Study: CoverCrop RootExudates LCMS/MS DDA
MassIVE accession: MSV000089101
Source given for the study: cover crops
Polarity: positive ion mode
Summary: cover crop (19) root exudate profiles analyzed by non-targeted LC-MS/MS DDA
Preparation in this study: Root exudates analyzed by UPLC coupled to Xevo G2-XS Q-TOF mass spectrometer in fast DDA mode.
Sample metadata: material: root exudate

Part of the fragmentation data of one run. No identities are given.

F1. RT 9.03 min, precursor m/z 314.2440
#m/z | RA
104.9937 | 999
161.0520 | 742
147.0799 | 430
217.1169 | 367
161.0589 | 364
274.2138 | 213
147.0880 | 209
119.0823 | 182
274.2258 | 162
159.1076 | 149
177.1608 | 149
181.1007 | 146
107.0826 | 127
274.1799 | 124
152.0180 | 118
273.2014 | 115
134.0952 | 112
286.1912 | 100
264.0916 | 97
162.1276 | 88
161.9765 | 85
167.0882 | 85
219.1261 | 85
257.1926 | 85
285.1606 | 79
119.0265 | 76
153.0216 | 76
257.9433 | 76
269.1885 | 75
131.0888 | 73
175.0786 | 73
185.1291 | 73
195.9949 | 73
242.1660 | 73
244.1803 | 73
232.8667 | 70

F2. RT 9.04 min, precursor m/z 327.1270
#m/z | RA
228.1370 | 999
178.1334 | 934
299.1370 | 675
251.0543 | 610
121.1030 | 584
110.0333 | 558
283.2383 | 532
226.0924 | 519
68.0158 | 493
146.0737 | 493
223.0520 | 480
321.0439 | 417
135.1157 | 415
271.1807 | 415
242.1113 | 402
235.1590 | 389
107.0493 | 376
286.2017 | 376
123.0437 | 363
216.8999 | 363
309.1907 | 363
93.0682 | 350
227.0889 | 350
227.1108 | 337
113.0120 | 325
226.8731 | 325

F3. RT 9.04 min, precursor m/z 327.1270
#m/z | RA
226.0958 | 999
272.0243 | 704
281.2758 | 590
285.1159 | 465
299.2145 | 443
256.2064 | 431
160.1114 | 409
292.2087 | 409
214.1512 | 397
279.2167 | 386
174.1299 | 375
222.8956 | 375
258.1907 | 352
181.0700 | 329
183.0319 | 329
120.0823 | 306
82.0795 | 272
226.8667 | 272
287.2031 | 261
309.2009 | 261
188.1424 | 250
216.0997 | 250
218.1343 | 250
224.0141 | 250
228.1787 | 250
272.2428 | 250
127.0401 | 239
180.8691 | 239
253.0614 | 239
256.1672 | 239
98.0978 | 227
105.0649 | 227
127.0590 | 227
137.0592 | 227
162.0867 | 227
172.0750 | 227

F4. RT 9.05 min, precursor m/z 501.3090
#m/z | RA
206.0477 | 999
296.2951 | 819
379.1107 | 216
363.3422 | 155
364.3414 | 95
297.2952 | 78
363.3246 | 72
188.0359 | 34
85.0841 | 25
210.9211 | 25
194.1164 | 24
297.3103 | 24
296.3159 | 24
84.0819 | 22
457.3125 | 20

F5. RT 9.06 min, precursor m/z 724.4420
#m/z | RA
583.4327 | 999
724.4501 | 753
584.4354 | 350
681.4140 | 226
590.3815 | 217
682.4103 | 62
313.2756 | 56
464.3760 | 50
591.3861 | 44
585.4329 | 41
361.1312 | 39
601.4634 | 36
361.1469 | 28
683.3126 | 28
464.4006 | 24
362.1497 | 23
120.0620 | 22
602.4444 | 22
290.9704 | 20
465.3788 | 20

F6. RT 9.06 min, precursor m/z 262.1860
#m/z | RA
220.1191 | 999
246.1313 | 964
180.0891 | 855
95.0886 | 698
206.1639 | 420
133.1071 | 415
124.0673 | 403
133.0995 | 352
180.0324 | 349
97.0671 | 315
67.0548 | 308
150.1037 | 287
220.1669 | 287
121.1056 | 267
105.0728 | 253
106.0794 | 233
161.1047 | 233
175.1195 | 233
221.0939 | 233
114.1286 | 226
126.0530 | 226
162.9692 | 226
147.1184 | 219
179.0343 | 219
124.9800 | 205
145.0978 | 198
176.0567 | 198
95.0310 | 178
120.0784 | 178
130.0453 | 178
178.1306 | 178
213.0983 | 178
150.0938 | 171
235.1496 | 171
175.1544 | 164
189.1589 | 164

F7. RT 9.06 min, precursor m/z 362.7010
#m/z | RA
282.2800 | 999
142.0334 | 545
142.0241 | 502
152.1087 | 308
244.1513 | 265
184.0977 | 252
124.1095 | 222
95.0902 | 202
130.0856 | 167
299.1932 | 153
98.9840 | 141
283.2835 | 125
74.0626 | 124
82.0722 | 115
124.1204 | 108
120.0615 | 102
131.0784 | 100
254.1402 | 99
227.1467 | 99
109.1020 | 97
198.1532 | 96
272.1474 | 93
228.1616 | 92
155.0151 | 91
244.1690 | 87
244.1799 | 85
94.0654 | 83
170.1195 | 80
226.1441 | 80
313.2901 | 77
290.1516 | 76
110.1020 | 75
95.0846 | 74
112.0803 | 71
130.1203 | 71
137.0932 | 71

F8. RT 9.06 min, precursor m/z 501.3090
#m/z | RA
206.0465 | 999
296.2971 | 830
379.1082 | 307
363.3369 | 294
297.3018 | 224
207.0540 | 48
389.1774 | 42
402.2383 | 42
429.0774 | 34
210.9156 | 33
370.2915 | 31
412.2674 | 29
160.9825 | 28
233.1918 | 26
415.2067 | 26
249.1128 | 25
421.1051 | 25
434.3079 | 25
242.1933 | 24
295.0212 | 24
439.2985 | 22
494.5068 | 22
459.5462 | 21
460.2499 | 21
484.3274 | 21
189.0492 | 20
231.0977 | 20
265.1561 | 20
484.2823 | 20

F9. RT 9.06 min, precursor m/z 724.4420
#m/z | RA
583.4311 | 999
681.4099 | 312
584.4353 | 251
590.3830 | 192
313.2785 | 76
682.4241 | 76
591.3932 | 68
601.4501 | 32
464.3737 | 31
355.0888 | 28
345.2173 | 27
299.2041 | 27
682.3882 | 23
565.4213 | 21

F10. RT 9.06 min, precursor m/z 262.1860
#m/z | RA
220.1184 | 999
247.1329 | 862
164.1105 | 694
219.1064 | 673
220.1068 | 634
219.0946 | 547
175.0533 | 473
180.1436 | 462
129.0700 | 410
133.1001 | 410
123.0877 | 400
175.1494 | 400
126.0595 | 357
151.0385 | 357
257.2780 | 357
190.0770 | 326
98.9782 | 315
153.0279 | 315
219.1706 | 315
234.1212 | 305
203.1685 | 284
190.1712 | 273
117.0293 | 252
182.1114 | 252
202.0758 | 252
133.0642 | 242
152.0410 | 242
208.1132 | 242
233.1227 | 242
161.0628 | 231
166.1237 | 231
189.1678 | 231
208.0309 | 231
161.0750 | 221
191.0745 | 221
246.1420 | 221

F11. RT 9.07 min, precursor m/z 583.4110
#m/z | RA
345.1996 | 999
313.2811 | 972
313.2698 | 855
368.3283 | 849
327.1975 | 716
299.1905 | 595
566.4075 | 474
565.4314 | 453
101.0632 | 443
368.3093 | 394
369.3273 | 394
346.2037 | 389
244.1608 | 385
299.2058 | 382
114.0599 | 313
370.1954 | 241
492.3984 | 232
272.1615 | 224
546.2877 | 220
340.3007 | 212
521.2125 | 203
133.0966 | 199
300.1975 | 186
466.1686 | 186
538.4310 | 178
120.0686 | 174
140.0681 | 174
272.1505 | 173
340.2830 | 169
262.1531 | 165
478.3185 | 157
102.0623 | 152
363.2322 | 148
134.0975 | 140
153.1136 | 140
219.0607 | 140

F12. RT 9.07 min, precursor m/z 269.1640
#m/z | RA
171.1041 | 999
95.0862 | 264
121.1022 | 248
200.1073 | 171
123.1225 | 146
142.0736 | 146
135.1197 | 145
159.0866 | 143
164.1526 | 142
149.1320 | 133
241.1836 | 114
79.0547 | 109
107.0851 | 105
184.1148 | 101
81.0679 | 100
93.0744 | 99
214.1214 | 98
109.1022 | 96
91.0538 | 94
184.1081 | 94
170.1022 | 90
100.9974 | 88
212.1479 | 88
199.1394 | 87
227.1492 | 84
147.0773 | 84
252.1742 | 83
254.1128 | 81
115.0550 | 74
137.1335 | 74
209.1007 | 68
228.1324 | 68
240.1342 | 68
107.0798 | 62
133.0658 | 60
213.1272 | 59
